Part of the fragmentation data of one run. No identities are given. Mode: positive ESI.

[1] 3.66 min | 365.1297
95.0859 (45); 97.1015 (50); 109.1012 (67);
113.1179 (47); 117.0892 (56); 163.0752 (68);
211.1492 (52); 243.0127 (47); 257.1844 (59);
285.1782 (64); 303.1971 (100); 346.1638 (48);
346.2236 (55); 363.2062 (96)

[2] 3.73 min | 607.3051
103.0365 (9); 124.0772 (13); 145.0520 (26);
180.1023 (100); 181.1086 (12); 301.1506 (29);
303.1696 (99); 304.1725 (12); 307.1766 (11);
317.1453 (16); 337.1072 (25); 482.2296 (11);
604.4346 (10); 605.3221 (11)

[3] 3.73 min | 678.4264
115.0753 (7); 183.1028 (5); 335.1880 (11);
337.1036 (46); 365.1359 (100); 366.1425 (15);
389.1747 (5); 678.4270 (9)

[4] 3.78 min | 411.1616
79.0540 (10); 131.0842 (16); 149.0617 (10);
178.0890 (10); 197.1270 (9); 253.1523 (11);
321.1790 (10); 351.1424 (15); 354.2573 (15);
376.1334 (11); 392.1984 (10); 409.1849 (23);
409.2552 (28); 411.1598 (100)

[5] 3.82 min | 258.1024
105.0322 (34); 119.0876 (15); 163.0447 (16);
163.0713 (28); 164.0797 (19); 165.0810 (14);
179.0032 (19); 187.1487 (16); 197.0122 (28);
215.0232 (41); 227.0950 (14); 229.0801 (25);
255.0614 (15); 258.1017 (100)

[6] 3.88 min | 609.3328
164.0714 (11); 180.1020 (100); 181.1039 (13);
182.0781 (4); 303.1703 (64); 304.1779 (8);
305.1880 (17); 375.0477 (10); 393.0598 (11);
417.1613 (5); 484.2457 (22); 485.2505 (13);
606.3944 (6); 607.3247 (7)

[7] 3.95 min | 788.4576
353.2465 (5); 388.2859 (73); 389.2876 (15);
515.2983 (6); 550.3372 (100); 551.3413 (28);
552.3356 (6)

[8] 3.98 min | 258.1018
105.0334 (18); 117.0897 (11); 160.9902 (14);
163.0749 (28); 164.0794 (28); 179.0013 (28);
197.0137 (46); 197.0828 (25); 206.0882 (15);
209.0695 (9); 215.0224 (56); 216.0255 (6);
240.1310 (11); 258.1017 (100)

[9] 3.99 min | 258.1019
105.0329 (21); 118.0944 (8); 160.9911 (13);
163.0739 (39); 164.0791 (33); 179.0013 (24);
197.0130 (40); 197.0839 (27); 206.0851 (10);
209.0684 (9); 215.0227 (48); 216.0278 (9);
240.1337 (11); 258.1012 (100)

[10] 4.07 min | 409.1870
193.0487 (18); 207.0666 (38); 221.0453 (100);
222.0483 (26); 235.0588 (56); 249.0370 (47);
253.0762 (19); 267.0522 (54); 277.1029 (30);
291.1284 (44); 305.0997 (91); 306.1063 (43);
323.1138 (54); 324.1134 (24)

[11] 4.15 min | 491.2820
100.1143 (9); 133.0874 (7); 159.1144 (7);
160.9944 (8); 171.1140 (10); 195.9243 (7);
234.2139 (7); 259.0999 (13); 443.3182 (13);
472.3231 (9); 488.3526 (10); 489.2581 (10);
489.2970 (16); 491.2834 (100)

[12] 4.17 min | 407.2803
145.0993 (30); 161.1003 (19); 165.1338 (19);
197.1278 (27); 245.1600 (18); 325.2488 (52);
335.2385 (21); 353.2457 (34); 371.2568 (51);
372.2664 (37); 389.2726 (100); 390.2749 (24);
405.2193 (21); 407.2818 (64)

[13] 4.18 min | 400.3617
398.3428 (61); 400.3584 (100)

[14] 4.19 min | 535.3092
95.0854 (4); 151.0769 (6); 209.0159 (5);
285.1503 (5); 293.1771 (7); 302.1593 (5);
388.3244 (5); 419.2298 (5); 439.2310 (4);
532.3329 (5); 532.3799 (11); 533.2633 (4);
533.3122 (6); 535.3105 (100)

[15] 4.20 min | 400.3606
398.3419 (48); 400.3584 (100)

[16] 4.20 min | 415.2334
83.0848 (17); 93.0716 (9); 125.0959 (22);
163.0745 (9); 215.0220 (11); 227.1259 (25);
256.1556 (7); 355.1734 (9); 361.2299 (15);
371.2304 (11); 397.2247 (10); 404.2521 (8);
413.1897 (7); 415.2351 (100)

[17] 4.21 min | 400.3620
398.3418 (30); 400.3583 (100)

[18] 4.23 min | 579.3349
178.0968 (3); 233.0780 (3); 261.1070 (10);
262.1161 (11); 267.1560 (9); 304.1804 (3);
337.1042 (21); 338.1026 (16); 352.1628 (3);
366.1447 (7); 562.3369 (4); 576.3730 (6);
577.3353 (5); 579.3367 (100)

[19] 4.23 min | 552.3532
162.0758 (15); 337.1017 (9); 372.2973 (12);
388.2832 (11); 390.2979 (20); 395.2278 (10);
409.2782 (13); 413.2385 (19); 511.1998 (10);
529.2147 (38); 530.2205 (17); 534.3414 (23);
550.3323 (41); 552.3517 (100)

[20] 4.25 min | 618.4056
133.0860 (12); 143.1074 (100); 144.1094 (13);
177.1165 (8); 187.1356 (5); 334.1707 (6);
337.1008 (13); 357.2755 (10); 358.2886 (5);
475.7153 (5); 507.2769 (5); 601.3744 (16);
615.4446 (9); 618.4099 (93)

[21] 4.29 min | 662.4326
89.0587 (13); 129.0604 (7); 133.0865 (18);
143.0824 (8); 143.1086 (100); 291.1568 (6);
303.1568 (7); 337.1044 (13); 347.1821 (6);
385.9550 (6); 620.1380 (8); 632.2191 (7);
645.4105 (21); 662.4348 (64)

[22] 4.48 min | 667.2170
337.1051 (44); 338.1088 (6); 353.1004 (100);
354.1020 (18); 355.1057 (5)

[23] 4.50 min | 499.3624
112.0848 (38); 133.0640 (6); 157.1218 (6);
184.0718 (7); 261.1081 (36); 463.2971 (6);
465.3134 (8); 480.3565 (10); 483.3363 (8);
496.2674 (10); 496.3230 (15); 497.2394 (6);
497.3293 (6); 499.3622 (100)

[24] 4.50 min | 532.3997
103.9530 (14); 158.1166 (13); 200.1556 (11);
249.0504 (12); 277.1801 (11); 282.1031 (11);
345.2018 (11); 356.2787 (12); 389.1141 (13);
391.2158 (11); 496.7776 (11); 514.3822 (14);
530.3454 (24); 532.4026 (100)

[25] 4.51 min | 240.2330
83.0885 (5); 105.0336 (32); 109.1000 (4);
117.0908 (13); 163.0751 (100); 164.0765 (10);
165.1378 (5); 240.2337 (76)

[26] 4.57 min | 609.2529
147.1167 (7); 227.1440 (9); 261.1160 (13);
267.1620 (10); 277.1808 (12); 407.3322 (9);
425.3394 (14); 489.2033 (10); 549.2306 (16);
550.2277 (11); 551.2288 (9); 589.4128 (8);
606.3617 (9); 609.2560 (100)

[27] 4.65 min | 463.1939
117.0642 (2); 147.1191 (2); 149.0571 (4);
149.1353 (2); 169.1021 (2); 213.1672 (2);
219.1739 (5); 289.1272 (2); 347.1063 (12);
348.1121 (3); 355.2611 (5); 373.2781 (2);
461.2876 (4); 463.1955 (100)

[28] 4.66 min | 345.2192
94.0312 (8); 105.0355 (19); 146.0574 (18);
163.0753 (100); 164.0784 (24); 170.0599 (12);
173.0703 (8); 184.0738 (11); 185.0726 (12);
207.0792 (7); 240.2419 (12); 284.2005 (27);
285.1971 (37); 345.2193 (73)

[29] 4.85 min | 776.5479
145.1016 (13); 199.1487 (13); 225.1646 (11);
337.1010 (11); 337.2568 (12); 353.2480 (11);
355.2679 (24); 388.2846 (22); 695.5076 (26);
696.5068 (15); 698.5399 (13); 725.5130 (19);
743.5120 (11); 776.5490 (100)

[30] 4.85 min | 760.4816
207.1411 (20); 229.1462 (19); 254.1629 (18);
365.1338 (59); 366.1349 (26); 367.1841 (18);
399.2347 (25); 419.2410 (19); 445.2407 (18);
636.2714 (20); 756.3412 (16); 757.3087 (35);
758.5085 (18); 760.4828 (100)

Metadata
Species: Homo sapiens
Mass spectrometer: maXis
Preparation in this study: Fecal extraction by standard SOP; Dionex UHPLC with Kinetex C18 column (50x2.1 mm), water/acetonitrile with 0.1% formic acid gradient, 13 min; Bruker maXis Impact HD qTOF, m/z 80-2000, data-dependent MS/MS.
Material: feces
Project: Danone fermentation study
